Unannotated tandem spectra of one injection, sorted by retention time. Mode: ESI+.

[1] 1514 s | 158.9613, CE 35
97.0105, 100% | 101.0080, 3% | 107.0521, 8% | 114.9622, 17% | 117.0373, 33% |
118.0321, 8% | 128.9447, 7% | 138.1009, 2%

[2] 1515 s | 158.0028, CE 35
107.0864, 28% | 114.0256, 1% | 117.0553, 100%

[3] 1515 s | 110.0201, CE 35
95.8723, 100% | 99.8766, 35% | 103.1225, 56%

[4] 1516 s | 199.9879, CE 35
159.0748, 100% | 176.8913, 3% | 181.0594, 1%

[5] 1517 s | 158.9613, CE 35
97.0507, 100% | 101.0758, 3% | 107.0209, 7% | 115.0246, 18% | 117.0303, 28% |
118.0239, 7% | 128.9735, 7% | 138.1030, 1%

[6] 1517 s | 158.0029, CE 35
107.1318, 27% | 114.0912, 1% | 117.0766, 100%

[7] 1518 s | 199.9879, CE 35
74.1721, 5% | 100.2044, 1% | 158.9670, 100% | 176.8363, 3%

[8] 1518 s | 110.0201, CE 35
65.8969, 100% | 82.1099, 37% | 108.1165, 16%

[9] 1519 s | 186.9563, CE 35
97.0340, 18% | 115.0370, 28% | 125.0182, 20% | 129.0163, 9% | 142.1437, 5% |
143.0850, 21% | 145.9896, 100% | 147.0619, 4% | 163.8912, 8% | 169.0729, 3%

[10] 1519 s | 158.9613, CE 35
97.0235, 100% | 101.0698, 3% | 107.1387, 3% | 115.0023, 18% | 117.0241, 12% |
118.0990, 7% | 129.0228, 7% | 138.0915, 1%

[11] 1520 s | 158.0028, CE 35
107.0580, 27% | 114.1339, 1% | 117.0350, 100%

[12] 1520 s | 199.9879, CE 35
100.1400, 2% | 159.0043, 100% | 177.0138, 1%

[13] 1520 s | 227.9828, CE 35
186.9548, 100% | 209.2038, 2%

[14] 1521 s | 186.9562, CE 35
97.0739, 17% | 115.0184, 29% | 125.0260, 24% | 128.9981, 8% | 142.1473, 5% |
143.0330, 20% | 145.9830, 100% | 146.9430, 4% | 163.9041, 8% | 169.1787, 2%

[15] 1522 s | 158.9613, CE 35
97.0306, 100% | 100.9491, 3% | 107.0504, 6% | 115.0105, 17% | 117.0253, 24% |
118.0223, 8% | 128.9851, 7% | 138.0652, 1%

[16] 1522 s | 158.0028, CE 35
107.0796, 28% | 114.0647, 1% | 117.0146, 100%

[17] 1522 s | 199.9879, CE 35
100.1088, 2% | 159.0112, 100% | 177.0148, 2%

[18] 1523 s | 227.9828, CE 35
186.9221, 100% | 209.2486, 2%

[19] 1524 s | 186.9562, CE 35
97.0496, 17% | 115.0212, 27% | 125.0387, 24% | 129.0192, 8% | 142.1747, 5% |
143.0165, 19% | 145.9768, 100% | 147.0062, 4% | 163.9247, 8% | 169.0692, 3%

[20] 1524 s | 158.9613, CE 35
97.0316, 100% | 101.0478, 3% | 107.1152, 3% | 115.0139, 16% | 117.0503, 12% |
118.0384, 8% | 129.0199, 7% | 138.0434, 1%

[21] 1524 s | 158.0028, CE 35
107.0488, 31% | 114.0747, 1% | 117.0662, 100%

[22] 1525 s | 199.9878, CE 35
158.9965, 100% | 176.9216, 3% | 181.1550, 1%

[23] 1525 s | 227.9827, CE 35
186.9501, 100% | 209.1456, 2%

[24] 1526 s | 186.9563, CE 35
97.0722, 18% | 115.0254, 30% | 125.0142, 24% | 129.0260, 9% | 142.1806, 5% |
143.0343, 20% | 146.0122, 100% | 146.9590, 4% | 163.8991, 8% | 169.1207, 3%

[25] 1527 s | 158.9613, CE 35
97.0657, 100% | 100.9914, 3% | 107.0405, 8% | 115.0193, 19% | 117.0614, 31% |
118.0056, 8% | 129.0191, 8% | 137.9427, 2%

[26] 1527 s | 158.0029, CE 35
107.0654, 27% | 114.1035, 1% | 117.0405, 100%

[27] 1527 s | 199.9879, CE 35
158.9841, 100% | 177.0797, 3% | 181.1368, 2%

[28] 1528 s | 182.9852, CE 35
123.1555, 3% | 139.1026, 6% | 141.9997, 100% | 155.1167, 1% | 159.9365, 2% |
165.1369, 2%

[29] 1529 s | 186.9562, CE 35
97.0658, 16% | 115.0405, 26% | 125.0044, 20% | 128.9966, 9% | 142.0799, 3% |
142.9963, 19% | 145.9575, 100% | 147.0363, 4% | 163.9874, 7% | 169.2104, 2%

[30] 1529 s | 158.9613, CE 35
97.0572, 100% | 101.0573, 3% | 107.1288, 9% | 115.0035, 17% | 117.0456, 34% |
117.9959, 7% | 128.9925, 7% | 138.1060, 1%

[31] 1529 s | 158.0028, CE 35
107.0489, 29% | 117.0503, 100%

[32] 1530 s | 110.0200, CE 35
89.7455, 100% | 98.4515, 20%

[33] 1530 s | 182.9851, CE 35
139.0572, 7% | 141.9896, 100% | 165.1760, 2%

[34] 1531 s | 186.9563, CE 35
97.0512, 17% | 115.0650, 29% | 125.0109, 23% | 129.0288, 9% | 142.1127, 4% |
142.9973, 19% | 145.9526, 100% | 146.9869, 4% | 163.9330, 8% | 169.1140, 3%

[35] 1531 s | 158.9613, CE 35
97.0262, 100% | 101.1383, 3% | 107.0720, 7% | 114.9857, 18% | 117.0001, 28% |
118.0059, 8% | 128.9903, 7% | 138.0062, 1%

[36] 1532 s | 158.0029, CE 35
107.0754, 26% | 114.0828, 1% | 117.0555, 100%

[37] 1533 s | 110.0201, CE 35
99.9524, 18% | 105.0050, 100% | 106.9429, 61%

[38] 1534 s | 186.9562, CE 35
97.0707, 17% | 115.0192, 27% | 125.1165, 24% | 129.0720, 9% | 142.1517, 5% |
143.0314, 19% | 145.9762, 100% | 147.0631, 5% | 163.9189, 8% | 169.0966, 3%

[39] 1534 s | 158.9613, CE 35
97.0774, 100% | 101.0569, 3% | 107.0636, 5% | 114.9832, 19% | 117.0249, 17% |
118.0831, 8% | 128.9973, 8% | 137.9967, 1%

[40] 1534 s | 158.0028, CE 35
107.0657, 29% | 113.9982, 1% | 117.0139, 100%

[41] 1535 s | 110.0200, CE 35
81.0766, 29% | 91.9313, 56% | 104.9924, 100%

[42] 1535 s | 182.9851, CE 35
138.1735, 1% | 139.0799, 7% | 141.9750, 100% | 165.0871, 2%

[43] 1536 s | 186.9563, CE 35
97.0799, 17% | 115.0004, 26% | 125.0275, 24% | 128.9926, 8% | 142.1626, 3% |
143.0314, 19% | 145.9706, 100% | 147.0723, 4% | 163.8766, 8% | 169.1270, 3%

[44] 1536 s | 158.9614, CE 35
97.0776, 100% | 101.0303, 3% | 107.0484, 6% | 114.1283, 1% | 115.0762, 17% |
117.0502, 27% | 118.0229, 8% | 129.0630, 7% | 137.9881, 2%

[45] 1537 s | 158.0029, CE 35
107.1200, 28% | 114.1158, 1% | 117.0076, 100%

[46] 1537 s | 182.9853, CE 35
139.0165, 6% | 141.9673, 100% | 155.0312, 1%

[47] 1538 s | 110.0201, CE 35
87.6460, 1% | 89.6029, 100% | 98.4276, 31%

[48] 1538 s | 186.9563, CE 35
97.0351, 18% | 115.0060, 30% | 125.0205, 24% | 129.0388, 8% | 142.1828, 5% |
143.0350, 19% | 145.9578, 100% | 146.9622, 4% | 163.8842, 9% | 176.1378, 3%

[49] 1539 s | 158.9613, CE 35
97.0621, 100% | 100.8974, 3% | 107.0345, 7% | 115.1279, 17% | 117.0559, 29% |
117.9962, 8% | 128.9890, 7% | 138.0617, 1%

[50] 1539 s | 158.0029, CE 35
107.0339, 28% | 114.0771, 1% | 117.0034, 100%

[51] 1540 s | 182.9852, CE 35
138.1185, 1% | 139.1222, 7% | 142.0213, 100% | 155.0614, 1% | 159.8616, 2% |
165.1707, 2%

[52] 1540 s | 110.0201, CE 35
87.7182, 1% | 89.7380, 100% | 98.4472, 21%

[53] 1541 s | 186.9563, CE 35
97.1096, 18% | 115.0188, 29% | 125.1014, 22% | 129.0180, 9% | 143.0398, 18% |
146.0022, 100% | 146.9662, 4% | 163.8727, 9% | 169.1399, 3% | 176.1035, 2%

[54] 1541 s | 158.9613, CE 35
97.0279, 100% | 100.9496, 3% | 107.0246, 9% | 114.9384, 19% | 117.0390, 31% |
118.0870, 8% | 128.9748, 8% | 137.9771, 1%

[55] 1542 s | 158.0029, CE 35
107.0235, 27% | 114.1393, 1% | 117.0432, 100%

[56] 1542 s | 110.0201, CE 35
89.7200, 100% | 98.4529, 20%

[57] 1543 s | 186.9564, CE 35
97.0403, 17% | 115.0343, 27% | 125.0382, 23% | 129.0130, 8% | 142.0226, 3% |
142.9831, 20% | 145.9352, 100% | 147.0031, 4% | 163.8675, 8% | 176.1070, 3%

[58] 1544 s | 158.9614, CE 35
97.0451, 100% | 101.0467, 3% | 107.1299, 6% | 115.0266, 18% | 117.0390, 27% |
118.1193, 8% | 129.0663, 8% | 138.0820, 1%

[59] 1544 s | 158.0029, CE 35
107.0345, 27% | 114.1172, 1% | 117.0249, 100%

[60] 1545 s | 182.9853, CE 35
123.1497, 3% | 139.1109, 7% | 142.0119, 100% | 165.1684, 3%

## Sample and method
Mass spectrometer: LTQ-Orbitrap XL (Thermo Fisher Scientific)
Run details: blank or medium control
Dataset: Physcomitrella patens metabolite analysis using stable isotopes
